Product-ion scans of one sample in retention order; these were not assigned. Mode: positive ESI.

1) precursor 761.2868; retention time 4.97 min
BEGIN PEAKS
105.1199 | 3
184.0772 | 3
233.7868 | 3
241.1320 | 11
257.1198 | 4
281.1339 | 3
297.1194 | 6
299.1009 | 5
299.1356 | 63
300.1334 | 4
328.0363 | 3
360.8788 | 3
371.9435 | 3
384.4677 | 4
456.1927 | 3
457.1604 | 3
463.1320 | 4
475.1026 | 3
475.1674 | 100
476.1756 | 18
477.1703 | 5
512.4220 | 4
585.3067 | 3
623.6186 | 3
665.1473 | 3
744.0208 | 3
757.8910 | 5
759.6445 | 3
END PEAKS

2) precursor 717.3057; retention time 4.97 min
BEGIN PEAKS
124.0795 | 6
159.1193 | 10
195.1101 | 5
214.8123 | 9
224.0908 | 6
225.1023 | 9
271.1460 | 8
287.1371 | 7
288.9868 | 5
290.1546 | 6
299.1370 | 100
300.1326 | 14
302.1504 | 6
372.0996 | 6
402.1165 | 7
431.1781 | 16
432.1804 | 13
443.1328 | 5
480.8087 | 7
523.8381 | 6
526.1989 | 7
530.0867 | 6
566.9286 | 7
568.7767 | 7
584.1456 | 6
585.2509 | 5
587.2843 | 8
714.8044 | 6
END PEAKS

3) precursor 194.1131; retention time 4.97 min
BEGIN PEAKS
135.0411 | 100
151.0550 | 44
176.9343 | 79
END PEAKS

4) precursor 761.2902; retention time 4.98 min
BEGIN PEAKS
116.9182 | 5
217.0292 | 3
227.1185 | 4
241.1316 | 13
254.1125 | 8
257.1218 | 4
271.1489 | 3
282.1122 | 4
289.8428 | 4
299.1359 | 76
300.1408 | 23
301.1497 | 9
302.1628 | 4
317.0673 | 3
340.8745 | 3
408.9492 | 3
475.0343 | 3
475.1662 | 100
476.1693 | 11
477.1847 | 6
505.5468 | 4
583.2469 | 4
585.2484 | 5
670.0519 | 4
710.0298 | 4
717.1089 | 5
721.9267 | 3
761.2906 | 8
END PEAKS

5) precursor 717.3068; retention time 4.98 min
BEGIN PEAKS
161.0019 | 5
180.9277 | 5
194.0943 | 5
202.0131 | 5
216.9432 | 5
276.1571 | 5
285.1357 | 6
297.1097 | 5
299.1358 | 100
300.1437 | 14
314.0192 | 5
418.0316 | 5
431.1777 | 17
432.1754 | 6
445.2399 | 6
457.4624 | 5
500.0255 | 5
500.9456 | 5
585.2657 | 7
627.4328 | 4
645.5891 | 10
652.4518 | 4
661.0218 | 5
673.7527 | 5
675.9954 | 5
678.9326 | 6
680.2551 | 5
685.0065 | 6
END PEAKS

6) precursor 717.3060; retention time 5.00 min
BEGIN PEAKS
133.0829 | 15
173.1197 | 8
203.0558 | 7
224.1123 | 7
271.1427 | 9
276.9793 | 7
288.1525 | 8
299.1359 | 100
300.1377 | 23
332.2230 | 9
358.9585 | 7
363.1898 | 7
367.1369 | 8
398.0733 | 8
413.1618 | 11
414.9769 | 8
427.2207 | 7
431.1762 | 27
432.1766 | 14
439.1669 | 9
473.2771 | 7
585.2499 | 14
589.8075 | 7
624.9987 | 9
679.2020 | 8
692.4870 | 7
714.6022 | 9
715.2879 | 11
END PEAKS

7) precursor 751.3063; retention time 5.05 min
BEGIN PEAKS
109.0984 | 5
138.0590 | 5
217.0498 | 5
244.9645 | 11
285.2163 | 8
306.0960 | 5
333.1285 | 6
339.1139 | 5
427.0908 | 6
437.1446 | 7
437.1879 | 100
438.1952 | 12
439.2050 | 6
474.0067 | 7
480.4096 | 6
505.0505 | 6
525.5302 | 7
548.1840 | 6
585.6877 | 6
596.4025 | 6
604.3678 | 5
655.5682 | 5
678.9955 | 6
700.4180 | 5
707.4270 | 7
713.0144 | 5
717.2160 | 9
733.3813 | 7
END PEAKS

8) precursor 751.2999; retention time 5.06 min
BEGIN PEAKS
121.0402 | 11
159.1130 | 13
215.0229 | 8
253.0491 | 8
265.0236 | 11
265.1425 | 9
299.1302 | 7
300.1397 | 7
373.0843 | 7
401.8281 | 7
405.2661 | 7
405.4966 | 13
434.0452 | 9
437.1888 | 100
438.1934 | 55
439.1944 | 14
445.0595 | 8
447.8126 | 7
496.4867 | 7
504.1405 | 7
525.4603 | 10
589.9656 | 7
596.6941 | 7
615.9477 | 11
694.9584 | 8
707.1033 | 7
728.9986 | 8
732.8210 | 8
END PEAKS

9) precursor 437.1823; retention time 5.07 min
BEGIN PEAKS
209.1366 | 7
223.0933 | 8
241.1013 | 7
253.1594 | 6
259.1220 | 13
279.0410 | 6
282.9027 | 6
297.2386 | 9
304.3598 | 7
309.1620 | 7
332.9561 | 7
340.1353 | 5
341.8194 | 6
343.2172 | 6
349.1780 | 8
356.8399 | 8
375.1505 | 8
384.3057 | 9
390.9966 | 6
393.2911 | 7
397.9282 | 8
399.2195 | 7
401.1494 | 7
401.9565 | 8
402.2148 | 5
408.0915 | 5
413.4806 | 6
437.1879 | 100
END PEAKS

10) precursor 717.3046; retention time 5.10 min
BEGIN PEAKS
89.0586 | 5
210.1104 | 5
233.0719 | 5
241.1335 | 6
256.9973 | 5
271.1332 | 6
299.1358 | 100
300.1409 | 25
310.8607 | 5
363.4243 | 4
425.1329 | 4
431.1735 | 12
489.3647 | 5
499.0620 | 8
511.5176 | 5
556.7388 | 7
574.2123 | 4
576.5558 | 6
585.2576 | 17
586.2831 | 12
588.3177 | 5
606.5805 | 4
622.4772 | 5
625.5848 | 5
628.9756 | 6
669.0595 | 6
670.9821 | 5
715.6354 | 7
END PEAKS

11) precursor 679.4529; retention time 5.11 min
BEGIN PEAKS
86.0888 | 7
117.9928 | 7
136.0819 | 5
159.0035 | 7
160.9983 | 6
207.0201 | 6
246.0808 | 8
309.1031 | 7
357.0624 | 9
364.8803 | 9
370.1719 | 7
386.0495 | 8
389.0170 | 5
466.2088 | 6
481.7288 | 6
488.6771 | 6
490.0373 | 6
552.9951 | 7
566.9670 | 5
571.9989 | 6
597.9843 | 5
636.9478 | 6
639.9730 | 7
642.0000 | 6
645.1956 | 9
674.6377 | 6
677.3721 | 10
679.4545 | 100
END PEAKS

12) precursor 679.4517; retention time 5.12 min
BEGIN PEAKS
131.0723 | 3
133.0875 | 4
134.9742 | 2
136.0779 | 3
137.0598 | 3
158.9976 | 2
215.1387 | 4
234.9014 | 3
267.9769 | 3
276.9190 | 4
291.9575 | 3
312.1771 | 2
332.0452 | 3
380.1724 | 3
467.1891 | 3
493.0807 | 3
499.2710 | 3
502.9479 | 3
510.2684 | 2
516.9828 | 3
538.6603 | 4
544.5319 | 3
602.0397 | 3
602.2113 | 3
619.7972 | 3
670.0261 | 3
676.0575 | 3
679.4531 | 100
END PEAKS

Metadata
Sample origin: Homo sapiens
Mass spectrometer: impact
This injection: method: C18 reverse phase, ESI positive, Maxis Impact HD; material: feces; clinical group: healthy; time: day 2; extract: ethanol-water (9:1)
Data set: Malawi Legume Study
Keywords: Stool, metabolomics
